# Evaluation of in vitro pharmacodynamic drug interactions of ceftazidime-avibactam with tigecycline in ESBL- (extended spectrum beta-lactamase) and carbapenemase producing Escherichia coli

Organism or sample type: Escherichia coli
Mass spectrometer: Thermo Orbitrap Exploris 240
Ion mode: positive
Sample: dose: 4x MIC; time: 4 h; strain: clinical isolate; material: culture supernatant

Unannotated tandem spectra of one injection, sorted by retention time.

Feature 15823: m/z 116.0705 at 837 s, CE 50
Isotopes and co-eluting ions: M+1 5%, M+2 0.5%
- >50%: 70.065
- 20-50%: 116.071

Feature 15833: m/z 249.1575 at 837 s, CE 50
- >50%: 84.081 85.084
- <5%: 56.049 72.081 74.060 101.108 129.102 130.106 131.090 148.116

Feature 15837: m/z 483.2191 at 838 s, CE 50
- >50%: 70.065 84.081 164.083 284.302

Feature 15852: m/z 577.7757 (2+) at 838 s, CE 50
- >50%: 228.402 228.434
- 20-50%: 187.452 216.488 245.833 271.452 917.865

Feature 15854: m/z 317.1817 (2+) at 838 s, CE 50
- >50%: 70.065 228.405 228.437
- 20-50%: 84.081 127.087
- 5-20%: 155.082 247.503 312.402 489.034 576.208

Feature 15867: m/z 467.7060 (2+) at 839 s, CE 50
- >50%: 228.425 730.344
- 20-50%: 111.834 124.039 321.330 428.288

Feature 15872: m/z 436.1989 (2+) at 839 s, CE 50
- >50%: 228.417
- 5-20%: 228.444
- <5%: 108.708 199.099

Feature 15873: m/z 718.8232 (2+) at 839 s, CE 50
- >50%: 228.417
- 20-50%: 228.358
- 5-20%: 181.563 228.309 228.468 391.001 667.476

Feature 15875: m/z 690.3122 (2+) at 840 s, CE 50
- >50%: 187.108 454.230
- 20-50%: 171.078 228.418 357.176 399.674 448.199 628.265 798.340 895.384

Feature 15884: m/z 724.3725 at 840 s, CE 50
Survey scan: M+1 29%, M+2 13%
- >50%: 724.371
- 20-50%: 112.087 169.109 511.254 707.345
- 5-20%: 86.060 127.087 244.131 419.757 596.307

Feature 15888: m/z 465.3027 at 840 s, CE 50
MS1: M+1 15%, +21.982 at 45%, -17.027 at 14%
- >50%: 70.065 86.060
- 20-50%: 57.983 84.081

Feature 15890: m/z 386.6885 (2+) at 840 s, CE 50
- >50%: 228.415
- 20-50%: 86.060 99.896 136.220 212.717 228.306 228.458 343.385

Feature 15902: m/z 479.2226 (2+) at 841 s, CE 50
- >50%: 228.414
- 20-50%: 371.190 424.078 818.719

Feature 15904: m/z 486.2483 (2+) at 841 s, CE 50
- >50%: 228.425
- 5-20%: 173.057 198.762 308.850 464.814 631.350

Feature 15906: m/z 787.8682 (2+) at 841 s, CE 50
- >50%: 228.406 787.871
- 20-50%: 192.543 201.792 256.236 768.429

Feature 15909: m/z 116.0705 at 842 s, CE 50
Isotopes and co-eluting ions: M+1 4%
- >50%: 70.065
- 20-50%: 116.071

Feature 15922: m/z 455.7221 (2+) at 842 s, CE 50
- >50%: 228.417
- 5-20%: 111.955 208.866 410.402 580.432

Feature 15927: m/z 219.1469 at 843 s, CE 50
- >50%: 84.081 85.084
- 5-20%: 202.127
- <5%: 56.049 74.060 129.102 130.106 131.090 148.116

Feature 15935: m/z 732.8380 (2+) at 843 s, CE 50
- >50%: 228.417
- 5-20%: 178.955 388.785 388.944

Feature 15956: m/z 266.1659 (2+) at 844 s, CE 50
- >50%: 84.081 110.071 228.418
- 20-50%: 70.065
- 5-20%: 56.626 129.103 147.113 174.138 249.134 396.121

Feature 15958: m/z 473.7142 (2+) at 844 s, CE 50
- >50%: 228.400 228.432
- 20-50%: 121.851 125.313 204.518 391.894

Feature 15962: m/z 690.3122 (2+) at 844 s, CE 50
- >50%: 187.108
- 20-50%: 143.081 171.076 228.404 228.429 448.198 454.232 624.303 628.263 798.331

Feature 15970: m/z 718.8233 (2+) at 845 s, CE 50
- >50%: 228.400 228.432
- 5-20%: 154.718 155.009 186.893 186.916 189.596 228.701 1150.315 1150.678

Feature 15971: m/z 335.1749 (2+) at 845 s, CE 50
- >50%: 228.426
- 5-20%: 84.044 86.060 115.086 189.087 215.590 228.395 317.930 402.207

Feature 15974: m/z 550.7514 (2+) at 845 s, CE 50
- >50%: 228.418
- 5-20%: 138.254 228.486

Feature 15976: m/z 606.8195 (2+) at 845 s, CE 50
- >50%: 228.412
- 20-50%: 129.102 171.077 228.462 797.434
- 5-20%: 130.086 143.081 228.298 228.356 656.370

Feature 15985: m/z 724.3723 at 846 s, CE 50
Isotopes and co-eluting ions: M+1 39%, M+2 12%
- >50%: 724.373
- 20-50%: 112.087 169.108 511.251 707.349
- 5-20%: 86.060 108.988 127.087 244.129 414.204

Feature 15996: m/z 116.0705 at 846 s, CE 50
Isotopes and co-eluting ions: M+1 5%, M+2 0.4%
- >50%: 70.065
- 20-50%: 116.071

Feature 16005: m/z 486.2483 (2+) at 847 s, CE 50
- >50%: 228.407
- 20-50%: 129.103 173.057 228.438 331.208
- 5-20%: 141.233 175.119 373.419 631.355 843.860

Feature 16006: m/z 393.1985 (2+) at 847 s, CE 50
- >50%: 84.081 228.418
- 20-50%: 86.060 130.087 611.295
- 5-20%: 129.102 143.082 153.067 195.077 370.184

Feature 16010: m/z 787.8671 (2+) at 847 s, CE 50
- >50%: 228.408 787.869
- 20-50%: 181.337 270.898 499.233 644.265 674.834 723.846 752.998 842.300

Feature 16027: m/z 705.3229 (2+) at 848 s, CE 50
- >50%: 228.418
- 5-20%: 149.105 258.766 392.832

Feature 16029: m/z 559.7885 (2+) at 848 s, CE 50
- >50%: 228.424
- 20-50%: 228.362 559.790
- 5-20%: 120.081 127.310 171.692 228.319 228.379 228.485 627.691

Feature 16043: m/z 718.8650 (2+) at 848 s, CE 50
- >50%: 228.403 228.436 718.867
- 20-50%: 171.076 187.108 357.177
- 5-20%: 165.024 625.309 1324.610

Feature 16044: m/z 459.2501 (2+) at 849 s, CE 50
- >50%: 129.102 228.425
- 5-20%: 126.216 135.999 217.571

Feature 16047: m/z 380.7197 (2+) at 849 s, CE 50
- >50%: 84.081
- 5-20%: 86.097 88.818 137.738 228.383 228.402 228.437 228.449 572.307 632.334

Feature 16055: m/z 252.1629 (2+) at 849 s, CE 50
- >50%: 84.081 86.096 228.427
- 20-50%: 129.102
- 5-20%: 69.070 110.071 111.075 130.086 228.395 419.107

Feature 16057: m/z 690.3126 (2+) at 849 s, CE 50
- >50%: 228.427
- 20-50%: 187.108 228.396
- 5-20%: 171.077 185.197 284.898 295.077 372.859 454.227 665.888

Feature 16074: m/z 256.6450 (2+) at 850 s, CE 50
- >50%: 84.081 110.071
- 5-20%: 83.060 86.097 98.097 129.103 130.087 139.087 178.134 223.145

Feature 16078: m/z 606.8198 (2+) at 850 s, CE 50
- >50%: 228.418
- 5-20%: 129.103 130.086 143.082 171.077 300.122 797.430
- <5%: 138.742 433.878 904.490

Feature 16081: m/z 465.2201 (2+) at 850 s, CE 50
- >50%: 228.409
- 5-20%: 124.392 143.081 171.077 195.304 228.439 241.749 313.778 388.218 771.333

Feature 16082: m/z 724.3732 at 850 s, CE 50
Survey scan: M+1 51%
- >50%: 724.369
- 20-50%: 86.060 112.088 169.108 197.104 244.132 511.249 707.345
- 5-20%: 505.999

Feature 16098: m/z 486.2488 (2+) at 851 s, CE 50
- >50%: 228.424
- 5-20%: 129.103 154.489 175.118 228.394 337.005 465.640 482.352 516.956 560.117

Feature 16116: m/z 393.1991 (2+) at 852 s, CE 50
- >50%: 228.417
- 20-50%: 84.081
- 5-20%: 86.060 171.297 186.880 693.200

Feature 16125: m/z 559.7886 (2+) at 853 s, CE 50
- >50%: 228.401 228.433 559.790
- 5-20%: 127.086 145.372 460.267 922.048

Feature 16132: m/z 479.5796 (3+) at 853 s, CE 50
- >50%: 228.417
- 5-20%: 306.242 781.180 1124.910 1195.883

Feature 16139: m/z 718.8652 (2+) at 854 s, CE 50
- >50%: 718.865
- 20-50%: 187.108
- 5-20%: 171.076 228.407 228.433 357.176 625.304 633.813 683.350 1249.592

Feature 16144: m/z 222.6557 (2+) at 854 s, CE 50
- >50%: 70.065 228.426
- 20-50%: 60.055
- 5-20%: 86.097 112.088 116.071 175.118 228.395 288.204 416.331

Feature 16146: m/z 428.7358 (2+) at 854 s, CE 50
- >50%: 129.102 228.425
- 20-50%: 120.081 291.587 331.209 364.708 446.235 631.353 725.387
- 5-20%: 127.086

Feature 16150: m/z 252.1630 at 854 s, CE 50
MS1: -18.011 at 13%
- >50%: 84.081 86.097
- 20-50%: 110.071 111.075 129.103

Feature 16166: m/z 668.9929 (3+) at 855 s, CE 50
- >50%: 228.415 647.662 647.993
- 20-50%: 162.938 505.593 648.328 869.421 1054.192 1142.389 1220.721

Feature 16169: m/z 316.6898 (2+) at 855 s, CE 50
- >50%: 84.081
- 20-50%: 74.060 86.096 129.103 228.401 228.430
- 5-20%: 72.081 79.391 130.086 392.130

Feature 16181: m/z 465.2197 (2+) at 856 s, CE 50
- >50%: 143.081 171.077 228.403 228.434
- 20-50%: 388.221 422.164

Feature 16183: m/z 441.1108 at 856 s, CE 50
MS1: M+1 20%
- >50%: 70.065 76.022 88.021 179.049
- 20-50%: 110.050

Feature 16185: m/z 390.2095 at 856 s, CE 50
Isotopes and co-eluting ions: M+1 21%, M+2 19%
- >50%: 70.065 84.081 197.103
- 20-50%: 66.058 74.060 95.060 110.071 115.087 140.082

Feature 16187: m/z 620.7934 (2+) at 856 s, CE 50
- >50%: 228.418
- 20-50%: 189.088 228.349 228.467
- 5-20%: 148.194 232.752 242.764 427.222 443.165

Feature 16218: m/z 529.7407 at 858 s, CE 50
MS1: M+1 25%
- >50%: 70.065 86.060
- 20-50%: 84.081
- 5-20%: 129.102

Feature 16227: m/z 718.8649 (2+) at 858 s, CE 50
- >50%: 718.865
- 20-50%: 228.418
- 5-20%: 171.076 187.108 244.129 484.261 625.299 633.814 683.344 1249.607

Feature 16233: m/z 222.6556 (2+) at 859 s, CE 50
- >50%: 70.065
- 20-50%: 60.056 228.419
- 5-20%: 86.096 112.087 116.070 175.119 266.621 288.203
- <5%: 59.282

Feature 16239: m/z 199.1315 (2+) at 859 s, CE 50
- >50%: 84.081 110.071
- 20-50%: 70.029 84.045 116.034 156.077
- 5-20%: 70.065 86.096 298.117 298.290
